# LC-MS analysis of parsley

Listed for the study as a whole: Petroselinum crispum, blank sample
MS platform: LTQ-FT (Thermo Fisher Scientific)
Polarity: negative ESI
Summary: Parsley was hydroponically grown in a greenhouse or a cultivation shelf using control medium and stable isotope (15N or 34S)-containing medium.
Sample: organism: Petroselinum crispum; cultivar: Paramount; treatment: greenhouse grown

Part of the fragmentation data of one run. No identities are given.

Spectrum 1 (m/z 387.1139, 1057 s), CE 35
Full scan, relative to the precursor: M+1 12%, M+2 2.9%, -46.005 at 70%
341.1142:100

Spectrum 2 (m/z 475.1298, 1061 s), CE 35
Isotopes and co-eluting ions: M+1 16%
132.8395:15
178.8306:8
191.2047:18
252.9928:13
281.2228:8
283.0244:6
292.9086:6
299.1670:68
303.0370:24
327.2826:8
329.1870:7
341.2248:7
357.2615:16
359.0477:7
371.0616:56
385.2543:28
412.9790:60
414.8140:12
428.9984:20
430.9749:39
438.7597:5
444.7721:7
447.8057:15
456.9696:100

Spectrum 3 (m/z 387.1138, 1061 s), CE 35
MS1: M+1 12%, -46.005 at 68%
341.0708:100

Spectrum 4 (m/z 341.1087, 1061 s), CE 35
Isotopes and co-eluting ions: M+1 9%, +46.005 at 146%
101.0732:6
112.8724:19
118.9273:19
130.9301:3
143.0887:23
148.9478:5
160.9902:20
179.0082:100
280.9383:4
295.1379:13
323.1389:6

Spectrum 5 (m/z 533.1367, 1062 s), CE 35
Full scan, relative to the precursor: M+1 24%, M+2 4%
190.9944:100
301.0620:3
357.1653:4
359.0527:9
368.3329:4
399.1334:10
435.3373:5
446.4014:3
468.8563:4
487.3313:4
502.7141:2

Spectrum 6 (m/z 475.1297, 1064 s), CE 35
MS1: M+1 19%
133.0947:100
191.1759:57
207.0769:16
249.1224:22
298.9745:33
303.0688:51
317.1840:21
341.2138:60
347.0742:81
354.9488:26
371.0071:57
385.0601:66
408.0081:25
413.0983:75
415.2418:54
428.0194:13
430.7075:19
438.7957:14
445.3217:22
454.6514:34
457.0080:92

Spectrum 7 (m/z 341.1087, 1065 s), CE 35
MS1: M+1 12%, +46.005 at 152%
100.9326:9
112.9809:23
119.0186:19
125.0180:3
130.8631:6
143.0215:23
148.9099:4
160.9640:20
178.9367:100
280.9456:6
295.2103:10
297.1640:3
323.0330:3

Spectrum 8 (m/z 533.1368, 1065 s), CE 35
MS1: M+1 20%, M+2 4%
191.1069:100
323.0226:7
356.8801:5
359.0993:6
402.9982:4
428.7925:3
443.3616:2

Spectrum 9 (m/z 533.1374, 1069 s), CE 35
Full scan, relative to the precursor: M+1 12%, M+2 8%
190.9811:100
341.1519:2
357.1301:2
360.8510:2
417.1674:2
435.0301:6
515.5317:6

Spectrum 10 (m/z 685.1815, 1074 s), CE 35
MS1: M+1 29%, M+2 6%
303.0716:5
321.1284:3
343.0657:3
345.0797:6
362.9560:7
521.1643:28
537.0128:2
539.0766:7
581.0978:19
625.1858:26
667.1220:100

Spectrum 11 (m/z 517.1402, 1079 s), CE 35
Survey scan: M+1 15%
175.0172:100
191.1888:2
265.0947:9
319.1484:6
325.0163:2
328.9870:10
337.0036:16
341.0645:8
343.3145:2
345.3103:5
375.4221:3
382.9033:3
401.2125:5
425.1554:4
454.8986:8
457.4220:3
462.6823:3
470.9871:5
473.0283:5
499.1478:9

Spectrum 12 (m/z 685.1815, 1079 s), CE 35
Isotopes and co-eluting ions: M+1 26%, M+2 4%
303.0748:5
321.0527:5
343.0050:3
345.0782:4
363.0557:4
521.1691:21
538.9573:5
581.1481:22
625.2662:15
667.1190:100

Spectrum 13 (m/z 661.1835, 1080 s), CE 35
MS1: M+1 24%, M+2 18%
216.8224:2
279.2010:3
318.9071:4
411.0803:3
428.9918:4
435.4382:3
453.1176:5
471.2267:76
485.0243:2
495.2214:7
513.1854:23
525.3105:4
543.2176:3
567.2049:12
569.0192:4
585.2321:33
601.2985:12
619.1597:7
629.2480:100
643.1262:28

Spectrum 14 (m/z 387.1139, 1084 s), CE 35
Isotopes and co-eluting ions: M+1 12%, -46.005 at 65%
341.1265:100

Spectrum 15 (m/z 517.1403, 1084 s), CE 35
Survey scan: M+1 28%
173.9330:3
175.0981:100
274.9866:6
340.9376:11
383.3182:2
412.6842:3
413.3240:6
419.2913:12
427.1282:5
451.1722:4
456.9929:3
471.2078:2
473.2722:4
487.0440:4
498.9453:4

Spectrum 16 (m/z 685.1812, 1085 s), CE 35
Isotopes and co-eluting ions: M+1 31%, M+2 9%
216.9496:4
303.1204:8
320.9009:5
345.1077:6
363.0914:4
521.2755:32
539.0757:9
581.2675:29
625.1033:23
666.6299:9
667.2403:100

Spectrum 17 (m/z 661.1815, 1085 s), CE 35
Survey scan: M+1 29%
393.1960:4
403.2634:3
411.1689:5
435.2339:9
453.2888:11
471.2916:86
495.2117:3
507.1726:3
513.3078:23
525.5013:2
549.1396:3
567.0806:16
568.8012:2
573.3474:3
585.2532:44
587.2855:2
601.1148:11
611.1768:6
617.2414:4
619.2358:13
628.6639:8
629.3074:100
643.3062:30

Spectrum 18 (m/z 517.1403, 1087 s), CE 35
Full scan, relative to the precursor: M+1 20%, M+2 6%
175.0267:100
340.9288:10
343.2722:2
388.2914:3
456.9781:2
470.2491:7
481.0654:11
484.2429:6
498.9073:5

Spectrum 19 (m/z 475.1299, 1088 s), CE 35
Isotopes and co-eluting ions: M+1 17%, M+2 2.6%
132.8327:11
229.2092:12
241.0502:5
266.7953:5
284.8856:8
295.2376:4
298.9496:38
302.9939:30
325.0648:7
333.1166:6
337.0443:9
341.0264:26
346.0983:4
359.1381:20
371.0662:38
385.2770:22
400.7795:6
412.7021:23
426.8916:8
429.0812:15
439.0147:15
457.0118:100
459.1717:6

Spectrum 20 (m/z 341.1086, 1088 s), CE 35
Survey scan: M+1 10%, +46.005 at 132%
101.0070:5
112.9508:15
118.9430:16
130.9762:3
142.9225:13
148.9153:3
160.9441:23
179.0068:100
280.9714:3
295.0749:18
296.8630:4
323.1237:2

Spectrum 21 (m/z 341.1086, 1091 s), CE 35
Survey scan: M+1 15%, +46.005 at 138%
101.0485:5
113.0040:14
119.0049:19
143.0541:25
149.0254:2
160.9873:19
179.0494:100
236.9970:3
280.8564:6
295.1713:20
323.0867:2

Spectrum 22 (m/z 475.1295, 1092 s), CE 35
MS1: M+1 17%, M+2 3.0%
179.0498:6
220.8473:7
241.9776:8
259.1054:8
261.1581:19
284.9280:4
298.9950:65
302.9852:10
309.1962:4
326.8967:5
329.3422:7
341.1324:24
346.8940:13
355.4012:5
358.0654:12
368.8332:13
371.1105:38
381.1179:6
385.0302:38
390.2882:8
395.3737:11
413.0627:25
415.2633:16
429.0331:54
430.8351:18
432.7964:15
439.1570:23
454.9843:6
457.0265:100

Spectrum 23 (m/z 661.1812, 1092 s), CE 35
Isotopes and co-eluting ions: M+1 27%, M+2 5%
304.9594:2
321.1343:2
411.2454:3
429.3020:4
435.1987:3
453.1851:7
471.2458:56
495.4126:3
513.3105:20
567.2562:6
585.3028:35
601.2906:11
617.1349:2
619.3312:9
629.2103:100
643.1984:30

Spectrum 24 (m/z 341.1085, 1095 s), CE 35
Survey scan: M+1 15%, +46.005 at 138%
100.9427:7
113.0025:21
118.9227:20
124.9442:3
131.0503:9
142.9999:25
149.0126:4
161.0149:23
179.0058:100
295.1685:18
323.1738:2

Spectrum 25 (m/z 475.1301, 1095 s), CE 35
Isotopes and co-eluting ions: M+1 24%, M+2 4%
155.1247:5
175.0332:21
237.1246:12
299.1012:56
303.0663:58
319.1219:12
325.1383:11
329.2090:23
333.1266:6
341.1288:22
355.1202:17
356.9078:9
371.0934:37
377.1381:9
384.1423:9
385.2212:79
388.7572:6
395.0592:22
411.1955:8
413.0399:41
415.0622:7
420.8537:8
427.4933:24
429.1775:24
431.0426:34
456.9178:100

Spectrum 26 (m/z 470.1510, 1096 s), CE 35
341.2451:100
408.0009:2

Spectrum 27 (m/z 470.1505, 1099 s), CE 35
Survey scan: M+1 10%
179.1442:3
203.8362:3
341.1992:100
423.8482:2
451.2962:2
460.1244:2

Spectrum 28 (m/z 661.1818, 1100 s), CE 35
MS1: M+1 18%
411.2835:3
435.0556:2
453.1386:8
471.2413:66
495.4818:4
507.2748:4
513.2385:10
525.2403:4
527.2348:3
549.3327:3
567.2669:15
585.2757:30
601.2755:12
611.1777:2
612.8370:2
619.2584:12
629.2361:100
643.1942:29

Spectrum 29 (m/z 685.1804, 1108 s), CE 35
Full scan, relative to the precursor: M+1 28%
217.1489:2
303.0728:6
321.1689:6
345.2155:5
363.0493:4
521.1231:18
539.1227:9
581.1705:19
625.1813:15
667.1978:100

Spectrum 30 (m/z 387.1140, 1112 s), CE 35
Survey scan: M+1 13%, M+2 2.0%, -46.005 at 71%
175.0951:5
341.1809:100

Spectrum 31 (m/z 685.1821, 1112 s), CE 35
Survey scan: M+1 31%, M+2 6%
217.1063:3
303.1306:3
321.0525:5
345.0367:2
363.1166:4
437.0178:3
521.1378:17
539.0463:4
581.1588:14
625.1968:12
667.0767:100

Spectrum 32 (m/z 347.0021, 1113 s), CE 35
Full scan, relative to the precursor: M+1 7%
115.0126:6
133.0283:11
175.0312:100
191.0784:5
286.9477:3
329.1126:2

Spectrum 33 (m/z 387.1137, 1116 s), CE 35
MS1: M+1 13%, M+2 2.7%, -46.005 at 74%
175.0003:3
341.1173:100

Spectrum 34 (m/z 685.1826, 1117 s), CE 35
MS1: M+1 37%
302.9022:3
321.0106:4
345.0720:9
362.9500:8
521.2240:23
539.0947:8
581.1649:23
624.7109:6
625.3195:18
667.0737:100

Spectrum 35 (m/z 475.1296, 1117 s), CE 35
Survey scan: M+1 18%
133.0381:11
190.9469:21
210.0847:11
258.7543:6
260.7473:58
272.0749:11
279.0112:9
293.2805:15
299.1074:20
300.7513:10
303.0437:21
339.1741:8
340.7944:47
358.9124:26
360.2549:8
377.1409:12
385.2474:98
413.3239:13
429.2231:26
431.3126:9
442.9192:22
454.7641:10
457.0824:100
457.8495:10

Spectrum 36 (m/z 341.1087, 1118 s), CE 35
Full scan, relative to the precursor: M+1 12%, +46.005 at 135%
101.0125:7
113.0128:27
119.0363:17
131.0123:5
142.9266:23
149.1020:5
160.9518:16
174.1840:4
178.9648:100
237.0210:2
280.8924:4
295.1293:20
296.2679:2
297.1743:3
323.2072:5

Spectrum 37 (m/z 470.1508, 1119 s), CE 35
341.1745:100

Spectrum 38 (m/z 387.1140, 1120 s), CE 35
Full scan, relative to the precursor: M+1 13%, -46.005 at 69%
174.9776:4
341.0653:100

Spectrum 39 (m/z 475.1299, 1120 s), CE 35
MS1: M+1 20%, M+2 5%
132.8664:23
258.8055:8
299.1893:51
303.0584:100
313.3620:14
326.8260:15
333.2143:7
343.2180:11
347.1560:18
354.9792:11
371.1673:44
383.1632:11
385.1200:70
397.3231:29
409.4436:19
413.2773:23
427.4377:11
429.1191:35
439.2159:21
457.0576:71
457.9204:12

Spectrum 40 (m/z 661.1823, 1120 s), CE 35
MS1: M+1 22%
279.1542:2
411.1910:3
435.2598:4
453.1227:14
471.1913:80
495.2261:8
513.2019:19
525.1412:7
527.2078:2
535.2051:5
567.2951:18
568.8984:3
585.2768:42
601.2194:19
611.2357:2
619.3146:13
625.2361:3
629.2561:100
643.2449:35
